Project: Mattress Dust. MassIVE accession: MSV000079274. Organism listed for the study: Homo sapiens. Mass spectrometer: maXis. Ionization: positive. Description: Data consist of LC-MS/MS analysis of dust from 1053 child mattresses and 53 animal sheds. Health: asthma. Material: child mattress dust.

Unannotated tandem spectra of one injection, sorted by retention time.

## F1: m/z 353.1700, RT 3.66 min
strong (>30%): 121.040 139.051 353.170
medium (5-30%): 122.041 133.103 140.053 161.095 317.141 335.159
weak (<5%): 109.101 137.099 151.112 309.179 336.160

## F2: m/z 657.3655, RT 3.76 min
strong (>30%): 657.366

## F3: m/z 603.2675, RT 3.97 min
strong (>30%): 227.060 245.070 415.164
medium (5-30%): 209.049 228.062 246.073 263.080 416.167 417.166
weak (<5%): 433.171

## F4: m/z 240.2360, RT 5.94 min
strong (>30%): 240.232
medium (5-30%): 95.088 109.101 183.175
weak (<5%): 98.971 112.075 123.120 152.997 159.052 165.164 184.179

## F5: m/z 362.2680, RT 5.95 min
strong (>30%): 240.233 307.271
medium (5-30%): 126.051 241.233 262.213 337.254 355.262
weak (<5%): 109.100 160.026 183.174 356.261

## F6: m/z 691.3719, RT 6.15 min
strong (>30%): 365.164 383.174
medium (5-30%): 366.166 384.176 691.370
weak (<5%): 385.177

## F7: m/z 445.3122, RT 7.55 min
strong (>30%): 445.313
medium (5-30%): 124.994 133.087 151.098 195.124 257.246 363.305 419.179 443.201
weak (<5%): 177.111 383.149

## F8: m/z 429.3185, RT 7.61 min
strong (>30%): 429.318
medium (5-30%): 308.296 309.297

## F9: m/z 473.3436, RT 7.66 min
strong (>30%): 473.344
medium (5-30%): 115.965 117.959 195.925 213.931
weak (<5%): 287.171

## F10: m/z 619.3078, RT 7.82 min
strong (>30%): 619.307
medium (5-30%): 499.360

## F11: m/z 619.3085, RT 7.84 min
strong (>30%): 619.309
medium (5-30%): 499.356
weak (<5%): 321.236 500.364 539.349

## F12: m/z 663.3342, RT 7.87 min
strong (>30%): 663.336
medium (5-30%): 543.381
weak (<5%): 544.391

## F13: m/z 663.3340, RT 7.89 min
strong (>30%): 663.334
weak (<5%): 543.384 544.387 563.404 583.385

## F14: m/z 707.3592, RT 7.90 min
strong (>30%): 707.358
weak (<5%): 587.409 588.410 605.435 606.416 607.424 608.432 704.427 705.418

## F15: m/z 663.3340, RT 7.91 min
strong (>30%): 663.334
medium (5-30%): 543.385
weak (<5%): 133.087 177.113 544.376 661.384

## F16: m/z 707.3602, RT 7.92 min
strong (>30%): 707.360
weak (<5%): 587.415 588.412 605.425 606.427 607.431 608.431 627.400 704.347

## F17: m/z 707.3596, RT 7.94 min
strong (>30%): 707.359
medium (5-30%): 587.409
weak (<5%): 588.419 605.414 606.424 607.421 608.429

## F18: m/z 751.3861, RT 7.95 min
strong (>30%): 751.385
medium (5-30%): 650.445
weak (<5%): 649.449 651.453

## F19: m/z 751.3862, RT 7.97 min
strong (>30%): 751.385
medium (5-30%): 651.447
weak (<5%): 649.439 650.462

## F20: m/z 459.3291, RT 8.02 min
strong (>30%): 459.330

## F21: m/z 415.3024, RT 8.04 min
strong (>30%): 415.302
medium (5-30%): 319.198
weak (<5%): 413.193

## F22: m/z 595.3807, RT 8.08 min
strong (>30%): 595.381
weak (<5%): 133.091

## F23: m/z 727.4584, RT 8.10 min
strong (>30%): 727.457

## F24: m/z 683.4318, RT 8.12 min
strong (>30%): 683.431
weak (<5%): 248.206

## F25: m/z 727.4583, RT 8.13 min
strong (>30%): 727.457
weak (<5%): 641.366

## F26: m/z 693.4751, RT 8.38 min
strong (>30%): 693.476
weak (<5%): 133.085

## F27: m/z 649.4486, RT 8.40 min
strong (>30%): 649.448
weak (<5%): 133.084 261.223 305.246 324.322

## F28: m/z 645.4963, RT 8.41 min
strong (>30%): 133.088 169.195 177.113
medium (5-30%): 221.138 301.269 459.282 627.464

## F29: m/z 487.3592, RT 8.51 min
strong (>30%): 487.356
medium (5-30%): 429.314

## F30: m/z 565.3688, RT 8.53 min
strong (>30%): 565.367
medium (5-30%): 563.853
weak (<5%): 427.201 562.400

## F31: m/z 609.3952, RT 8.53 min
strong (>30%): 609.395
medium (5-30%): 607.383 607.885
weak (<5%): 606.422

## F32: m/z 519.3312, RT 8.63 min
strong (>30%): 519.331
medium (5-30%): 144.077 166.088 177.113 221.137 333.188 359.208 516.820 517.369
weak (<5%): 162.991 381.192 422.236

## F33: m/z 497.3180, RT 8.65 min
strong (>30%): 497.315
medium (5-30%): 133.086 177.112 377.215
weak (<5%): 144.077 188.101 289.163 375.202 494.297

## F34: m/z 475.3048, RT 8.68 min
strong (>30%): 475.305
medium (5-30%): 133.087 144.076 221.138 333.190 337.160 377.198 472.236 472.295 472.796 473.235 473.343
weak (<5%): 282.272 473.298

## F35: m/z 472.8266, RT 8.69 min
strong (>30%): 471.233
medium (5-30%): 133.086 142.940 144.077 177.112 221.136 315.178 333.187
weak (<5%): 121.067 391.276

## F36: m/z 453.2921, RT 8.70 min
strong (>30%): 453.294
medium (5-30%): 121.063 133.091 178.117 369.297 370.294 371.303 437.235 438.245 450.777

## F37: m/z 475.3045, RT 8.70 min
strong (>30%): 472.241 475.304
medium (5-30%): 133.084 144.081 177.113 337.163 473.239

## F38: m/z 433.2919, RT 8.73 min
strong (>30%): 433.292
medium (5-30%): 293.137 311.294 312.297 431.281 431.783
weak (<5%): 313.306 430.384

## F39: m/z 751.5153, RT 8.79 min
strong (>30%): 751.517
weak (<5%): 177.112

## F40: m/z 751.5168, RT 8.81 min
strong (>30%): 751.514

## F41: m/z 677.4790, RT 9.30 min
strong (>30%): 677.480
weak (<5%): 283.270

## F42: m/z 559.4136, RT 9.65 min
strong (>30%): 559.414
medium (5-30%): 144.106

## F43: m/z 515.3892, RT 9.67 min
strong (>30%): 515.390

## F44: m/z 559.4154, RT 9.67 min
strong (>30%): 559.414

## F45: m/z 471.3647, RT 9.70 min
strong (>30%): 471.365

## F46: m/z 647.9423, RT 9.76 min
strong (>30%): 133.085 144.076 166.089 177.113 188.106
medium (5-30%): 178.117 205.141 221.136 333.190 645.437

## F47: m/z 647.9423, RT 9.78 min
strong (>30%): 117.093 133.087 144.081 177.113 188.106 221.140 419.226 421.244 646.393

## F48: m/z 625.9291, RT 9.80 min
strong (>30%): 124.080 133.085 144.076 166.090 177.112 188.106 221.138 283.262 284.265 311.295 333.189 377.215
medium (5-30%): 102.070

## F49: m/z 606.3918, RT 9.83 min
strong (>30%): 603.443 604.445 606.394
medium (5-30%): 333.187
weak (<5%): 166.088 377.216 378.213

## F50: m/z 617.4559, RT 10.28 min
strong (>30%): 617.456

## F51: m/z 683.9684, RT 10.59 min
strong (>30%): 133.087 144.079 166.090 177.113 188.102 210.116 221.136
